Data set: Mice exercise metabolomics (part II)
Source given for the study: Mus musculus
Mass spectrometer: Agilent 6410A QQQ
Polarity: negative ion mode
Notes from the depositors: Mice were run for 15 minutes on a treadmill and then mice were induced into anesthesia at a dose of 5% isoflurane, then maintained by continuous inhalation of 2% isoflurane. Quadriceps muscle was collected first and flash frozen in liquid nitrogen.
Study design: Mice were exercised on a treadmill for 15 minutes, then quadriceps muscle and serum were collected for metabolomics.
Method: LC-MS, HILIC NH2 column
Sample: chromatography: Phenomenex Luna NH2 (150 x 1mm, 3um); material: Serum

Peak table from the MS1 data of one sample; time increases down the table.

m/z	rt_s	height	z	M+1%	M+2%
134.052	995	1.3e3	-	-	-
337.062	995	1.3e3	-	-	-
488.285	995	1.0e3	-	-	-
388.137	995	9.3e2	-	-	-
288.072	995	9.1e2	-	-	-
435.011	996	4.3e3	-	-	-
399.034	996	3.7e3	-	-	-
421.987	996	2.6e3	-	-	-
437.005	996	2.0e3	-	-	-
404.018	996	1.4e3	-	-	-
331.109	996	1.3e3	-	-	-
495.920	996	1.1e3	-	-	-
472.964	996	1.0e3	-	-	-
493.924	996	9.7e2	-	-	-
406.016	996	9.4e2	-	-	-
513.299	996	9.3e2	1	53	-
220.892	996	8.9e2	-	-	-
693.120	996	8.7e2	-	-	-
157.129	997	1.7e3	-	-	-
61.000	997	1.5e3	-	-	-
708.135	997	1.4e3	-	-	-
457.949	997	1.3e3	-	-	-
424.040	997	1.2e3	-	-	-
421.009	997	1.2e3	-	-	-
419.039	997	9.4e2	-	-	-
419.031	998	9.7e2	-	-	-
274.055	1000	2.2e3	-	-	-
470.261	1000	1.7e3	-	-	-
160.846	1000	1.3e3	-	-	-
515.284	1000	9.0e2	-	-	-
94.983	1000	8.7e2	-	-	-
286.918	1001	4.0e3	-	-	-
132.940	1001	2.4e3	-	-	-
254.986	1001	2.0e3	-	-	-
339.037	1001	1.4e3	-	-	-
162.842	1001	1.4e3	-	-	-
258.926	1001	1.2e3	-	-	-
257.823	1001	1.1e3	-	-	-
388.134	1001	9.0e2	-	-	-
115.078	1001	8.8e2	-	-	-
195.813	1002	1.8e3	-	-	-
199.810	1002	1.4e3	-	-	-
136.939	1002	1.3e3	-	-	-
489.279	1002	1.3e3	-	-	-
285.101	1002	1.2e3	-	-	-
304.067	1002	1.0e3	-	-	-
197.812	1003	2.8e3	-	-	-
116.965	1003	1.1e3	-	-	-
327.020	1003	9.9e2	-	-	-
192.907	1003	9.5e2	-	-	-
173.962	1003	9.0e2	-	-	-
1194.565	1004	2.6e3	-	-	-
288.914	1004	1.9e3	-	-	-
611.148	1004	1.4e3	-	-	-
233.927	1004	1.2e3	-	-	-
193.057	1004	8.6e2	-	-	-
1190.988	1005	2.7e3	-	-	-
134.898	1005	2.6e3	-	-	-
1191.272	1006	1.9e3	-	-	-
1082.788	1006	1.9e3	-	-	-
1077.728	1006	1.4e3	-	-	-
1187.285	1007	3.9e3	-	-	-
1187.378	1007	3.1e3	-	-	-
1185.388	1007	2.7e3	-	-	-
1187.489	1007	2.6e3	-	-	-
1193.579	1008	1.2e3	-	-	-
1002.229	1008	1.2e3	-	-	-
310.882	1008	8.9e2	-	-	-
288.830	1009	9.9e2	-	-	-
290.860	1009	9.1e2	-	-	-
255.235	1010	4.0e3	-	-	-
272.870	1010	1.8e3	-	-	-
1199.275	1010	1.3e3	-	-	-
308.829	1010	1.1e3	-	-	-
1193.476	1011	1.7e3	-	-	-
157.125	1011	1.5e3	-	-	-
252.850	1011	1.3e3	-	-	-
1001.952	1011	9.6e2	-	-	-
1193.274	1012	3.2e3	-	-	-
306.836	1013	1.4e3	-	-	-
133.013	1013	1.2e3	-	-	-
442.768	1014	1.3e3	-	-	-
252.925	1015	3.8e3	-	-	-
294.881	1015	1.3e3	-	-	-
249.029	1015	1.1e3	-	-	-
1040.038	1016	1.1e3	-	-	-
291.035	1017	3.8e3	-	-	-
546.725	1017	9.2e2	-	-	-
256.239	1017	8.8e2	-	-	-
172.901	1018	2.3e3	-	-	-
156.935	1018	2.3e3	-	-	-
190.894	1018	1.3e3	-	-	-
143.109	1018	1.0e3	-	-	-
444.766	1018	9.4e2	-	-	-
546.733	1020	9.1e2	-	-	-
285.105	1020	9.0e2	-	-	-
283.267	1021	2.3e3	-	-	-
176.049	1021	1.2e3	-	-	-
291.032	1022	3.6e3	-	-	-
488.794	1022	2.7e3	-	-	-
997.014	1022	1.4e3	-	-	-
490.773	1022	1.2e3	-	-	-
436.823	1023	9.7e2	-	-	-
454.824	1023	9.3e2	-	-	-
305.048	1024	2.0e3	-	-	-
624.725	1024	1.3e3	-	-	-
118.954	1024	1.1e3	-	-	-
472.818	1025	1.0e3	-	-	-
198.920	1027	4.1e3	-	-	-
372.839	1027	3.0e3	-	-	-
252.849	1027	2.2e3	-	-	-
572.762	1028	1.1e3	-	-	-
354.840	1028	1.1e3	-	-	-
468.813	1029	2.7e3	-	-	-
640.703	1029	1.9e3	-	-	-
356.849	1029	1.1e3	-	-	-
136.931	1029	9.5e2	-	-	-
370.836	1030	2.3e3	-	-	-
178.885	1030	8.9e2	-	-	-
738.678	1031	2.0e3	-	-	-
504.769	1032	4.5e3	-	-	-
158.928	1033	2.8e3	-	-	-
230.915	1033	1.3e3	-	-	-
171.142	1033	1.0e3	-	-	-
624.730	1034	1.3e3	-	-	-
354.845	1034	1.2e3	-	-	-
292.872	1035	1.6e3	-	-	-
722.704	1035	1.4e3	-	-	-
370.999	1035	9.2e2	-	-	-
312.876	1037	3.1e3	-	-	-
350.827	1037	3.0e3	-	-	-
430.856	1037	1.9e3	-	-	-
212.904	1037	1.4e3	-	-	-
822.649	1037	1.4e3	-	-	-
626.699	1037	1.2e3	-	-	-
586.771	1038	2.7e3	-	-	-
684.747	1038	2.3e3	-	-	-
233.042	1038	1.1e3	-	-	-
604.744	1039	1.7e3	-	-	-
177.056	1039	1.1e3	-	-	-
171.138	1039	9.1e2	-	-	-
548.815	1040	3.6e3	-	-	-
470.812	1040	2.0e3	-	-	-
724.674	1040	1.9e3	-	-	-
702.721	1040	1.6e3	-	-	-
512.813	1040	1.6e3	-	-	-
506.768	1040	1.4e3	-	-	-
255.915	1040	9.3e2	-	-	-
836.654	1041	1.9e3	-	-	-
230.914	1041	1.3e3	-	-	-
292.924	1042	1.6e3	-	-	-
662.762	1042	1.3e3	-	-	-
760.662	1042	8.9e2	-	-	-
588.739	1043	3.3e3	-	-	-
566.788	1043	2.8e3	-	-	-
686.717	1043	2.4e3	-	-	-
550.782	1044	3.3e3	-	-	-
412.882	1044	2.6e3	-	-	-
436.817	1044	1.3e3	-	-	-
820.678	1044	1.1e3	-	-	-
798.698	1044	9.1e2	-	-	-
178.945	1045	1.1e3	-	-	-
332.881	1046	4.0e3	-	-	-
508.768	1046	1.7e3	-	-	-
336.883	1046	1.2e3	-	-	-
292.867	1047	1.4e3	-	-	-
316.877	1047	1.4e3	-	-	-
490.765	1047	1.4e3	-	-	-
354.845	1047	1.0e3	-	-	-
708.693	1047	9.2e2	-	-	-
156.937	1048	2.3e3	-	-	-
722.700	1048	1.1e3	-	-	-
394.847	1049	2.8e3	-	-	-
474.807	1049	1.0e3	-	-	-
590.738	1049	9.4e2	-	-	-
296.873	1050	4.1e3	-	-	-
414.847	1050	3.1e3	-	-	-
434.823	1050	9.8e2	-	-	-
229.013	1052	2.6e3	-	-	-
175.948	1052	1.8e3	-	-	-
255.006	1053	9.7e2	-	-	-
315.881	1053	8.8e2	-	-	-
747.078	1054	3.4e3	1	25	25
374.847	1054	2.4e3	-	-	-
604.070	1054	1.5e3	-	-	-
305.574	1054	1.4e3	-	-	-
112.940	1054	1.1e3	-	-	-
883.009	1054	8.9e2	1	39	-
633.128	1055	2.3e3	-	-	-
294.882	1055	1.9e3	-	-	-
390.866	1055	1.2e3	-	-	-
235.916	1055	1.0e3	-	-	-
460.029	1056	2.7e3	-	-	-
687.057	1056	9.9e2	-	-	-
272.090	1056	8.8e2	-	-	-
497.986	1057	3.9e3	-	-	-
272.882	1057	2.7e3	-	-	-
172.904	1057	1.5e3	-	-	-
358.130	1057	1.1e3	-	-	-
285.106	1057	9.9e2	-	-	-
1183.182	1058	3.2e3	-	-	-
435.984	1058	3.1e3	-	-	-
559.278	1058	2.0e3	-	-	-
195.909	1058	1.7e3	-	-	-
437.980	1058	1.5e3	-	-	-
176.050	1058	1.3e3	-	-	-
384.034	1058	1.2e3	-	-	-
725.108	1058	1.2e3	-	-	-
482.012	1058	1.2e3	-	-	-
573.293	1059	4.4e3	1	37	15
136.895	1059	3.8e3	-	-	-
116.931	1059	1.1e3	-	-	-
133.016	1059	1.1e3	-	-	-
307.082	1060	9.7e2	-	-	-
545.267	1060	9.4e2	1	57	-
195.815	1061	1.6e3	-	-	-
136.936	1061	1.5e3	-	-	-
629.355	1061	1.1e3	1	51	-
196.915	1061	8.8e2	-	-	-
880.021	1061	8.8e2	-	-	-
258.925	1062	1.4e3	-	-	-
364.893	1062	1.2e3	-	-	-
172.900	1062	1.1e3	-	-	-
160.843	1063	1.5e3	-	-	-
170.835	1063	1.4e3	-	-	-
257.821	1063	1.0e3	-	-	-
210.936	1064	4.1e3	1	12	-
134.869	1064	2.6e3	-	-	-
132.874	1064	2.1e3	-	-	-
162.843	1064	1.4e3	-	-	-
250.980	1064	1.2e3	-	-	-
172.835	1064	1.1e3	-	-	-
503.273	1064	9.0e2	-	-	-
310.904	1064	8.7e2	-	-	-
325.022	1065	2.5e3	1	25	47
132.870	1065	2.4e3	-	-	-
197.812	1065	2.0e3	-	-	-
272.877	1065	1.2e3	-	-	-
199.807	1065	8.7e2	-	-	-
487.286	1066	2.0e3	-	-	-
274.057	1066	1.8e3	-	-	-
157.126	1066	1.5e3	-	-	-
160.847	1066	1.4e3	-	-	-
173.961	1066	1.1e3	-	-	-
138.944	1066	1.1e3	-	-	-
168.840	1066	1.1e3	-	-	-
136.865	1066	1.0e3	-	-	-
60.997	1066	1.0e3	-	-	-
503.280	1066	9.7e2	-	-	-
489.278	1066	9.5e2	1	43	-
255.826	1066	9.3e2	-	-	-
248.977	1067	2.7e3	-	-	-
339.036	1067	1.5e3	-	-	-
250.983	1067	1.3e3	-	-	-
433.300	1067	1.1e3	-	-	-
249.038	1068	3.5e3	1	15	-
274.053	1068	1.5e3	-	-	-
345.092	1068	1.4e3	-	-	-
133.016	1069	1.0e3	-	-	-
484.969	1071	1.2e3	-	-	-
775.358	1071	1.2e3	2	110	-
466.998	1072	2.7e3	-	-	-
520.930	1072	2.4e3	-	-	-
1183.482	1072	1.3e3	-	-	-
556.903	1072	1.1e3	-	-	-
906.930	1073	1.2e3	-	-	-
483.975	1074	1.7e3	-	-	-
234.916	1074	1.5e3	-	-	-
496.895	1075	1.4e3	-	-	-
406.003	1075	1.1e3	-	-	-
890.959	1075	1.1e3	-	-	-
540.938	1075	9.3e2	-	-	-
229.039	1076	1.9e3	-	-	-
853.000	1076	1.3e3	1	47	-
580.969	1077	3.2e3	-	-	-
868.974	1077	3.0e3	1	30	33
370.026	1077	2.1e3	1	25	-
997.014	1077	1.2e3	1	30	-
807.979	1078	1.3e3	-	-	-
792.997	1079	2.4e3	1	31	-
541.101	1079	2.2e3	1	29	-
484.977	1079	1.6e3	-	-	-
828.957	1079	1.4e3	1	35	-
815.041	1079	1.4e3	-	-	-
844.931	1080	1.9e3	1	30	69
1159.004	1080	1.1e3	1	46	-
654.123	1080	1.0e3	-	-	-
521.000	1080	8.8e2	-	-	-
503.998	1081	4.0e3	-	-	-
808.966	1081	3.4e3	1	28	27
1141.029	1081	2.3e3	1	45	36
736.047	1081	2.3e3	-	-	-
791.000	1081	1.8e3	-	-	-
388.998	1081	1.1e3	-	-	-
806.979	1082	4.0e3	-	-	-
150.981	1082	2.2e3	-	-	-
1100.067	1082	1.9e3	1	49	-
562.962	1082	1.4e3	-	-	-
1074.596	1082	8.9e2	-	-	-
1105.064	1083	2.0e3	-	-	-
577.060	1083	1.9e3	-	-	-
703.073	1083	1.5e3	1	42	-
564.955	1083	1.2e3	-	-	-
739.054	1083	9.1e2	-	-	-
350.049	1084	2.9e3	-	-	-
1074.092	1084	1.4e3	-	-	-
1092.579	1084	1.1e3	2	80	-
1119.544	1084	8.8e2	-	-	-
1081.586	1085	3.5e3	1	46	-
1157.001	1085	2.8e3	1	44	-
138.982	1085	1.9e3	-	-	-
559.069	1085	1.8e3	-	-	-
1179.042	1085	9.2e2	1	53	-
907.067	1086	3.3e3	2	73	-
173.016	1086	2.7e3	-	-	-
1073.104	1086	2.3e3	2	88	-
192.991	1086	2.1e3	-	-	-
360.108	1086	1.9e3	-	-	-
737.047	1086	1.9e3	1	32	-
708.153	1086	1.6e3	1	48	-
918.057	1086	1.5e3	-	-	-
797.008	1086	1.2e3	1	52	-
833.019	1086	1.2e3	-	-	-
1089.080	1086	8.7e2	1	39	-
899.078	1087	1.7e3	2	80	-
1054.121	1087	1.4e3	2	64	-
1100.567	1087	1.4e3	-	-	-
696.405	1087	1.3e3	-	-	-
926.550	1087	1.2e3	2	85	-
1087.096	1087	1.2e3	-	-	-
711.097	1088	2.0e3	1	37	-
457.106	1088	1.4e3	-	-	-
1092.083	1088	1.2e3	-	-	-
1075.096	1088	1.0e3	-	-	-
693.088	1089	3.0e3	1	38	-
719.052	1089	2.3e3	-	-	-
926.044	1089	2.3e3	1	44	24
128.038	1089	1.6e3	-	-	-
654.131	1089	1.4e3	-	-	-
146.048	1090	1.6e3	-	-	-
451.015	1090	1.5e3	-	-	-
401.058	1090	1.5e3	-	-	-
155.047	1090	1.1e3	-	-	-
766.161	1090	1.1e3	-	-	-
423.970	1090	1.0e3	-	-	-
828.965	1090	8.9e2	-	-	-
739.048	1090	8.7e2	-	-	-
503.995	1091	2.3e3	-	-	-
336.018	1091	8.7e2	-	-	-
421.976	1092	2.0e3	-	-	-
298.073	1092	1.6e3	-	-	-
442.956	1093	4.1e3	-	-	-
460.927	1093	2.6e3	-	-	-
137.032	1093	9.8e2	-	-	-
143.112	1094	9.1e2	-	-	-
255.236	1095	4.1e3	-	-	-
189.043	1095	1.3e3	-	-	-
176.049	1096	1.3e3	-	-	-
174.954	1097	2.7e3	-	-	-
136.940	1097	1.8e3	-	-	-
173.959	1097	1.2e3	-	-	-
233.927	1098	2.3e3	-	-	-
214.919	1098	1.2e3	-	-	-
209.937	1098	1.1e3	-	-	-
275.021	1099	4.1e3	-	-	-
312.974	1099	1.4e3	-	-	-
336.899	1099	1.1e3	-	-	-
268.902	1099	9.0e2	-	-	-
288.913	1100	4.1e3	-	-	-
261.063	1100	1.6e3	-	-	-
138.944	1100	1.0e3	-	-	-
132.940	1101	2.0e3	-	-	-
257.821	1101	1.4e3	-	-	-
287.914	1101	1.4e3	-	-	-
364.890	1102	1.4e3	-	-	-
489.278	1102	1.2e3	-	-	-
248.976	1103	2.7e3	-	-	-
233.930	1103	2.4e3	-	-	-
327.024	1103	1.3e3	-	-	-
250.985	1103	1.2e3	-	-	-
249.040	1104	3.8e3	-	-	-
274.055	1104	1.7e3	-	-	-
339.038	1104	1.6e3	-	-	-
292.894	1104	1.6e3	1	20	-
234.925	1105	2.3e3	-	-	-
662.159	1105	1.4e3	-	-	-
176.045	1105	1.2e3	-	-	-
310.905	1105	1.2e3	-	-	-
327.018	1105	1.0e3	-	-	-
196.908	1105	9.2e2	-	-	-
268.905	1105	8.9e2	-	-	-
203.059	1106	1.1e3	-	-	-
162.842	1107	1.4e3	-	-	-
134.897	1107	1.4e3	-	-	-
470.259	1107	9.3e2	-	-	-
116.963	1107	9.1e2	-	-	-
160.844	1108	1.6e3	-	-	-
336.904	1108	1.3e3	-	-	-
138.942	1108	8.8e2	-	-	-
331.109	1108	8.7e2	-	-	-
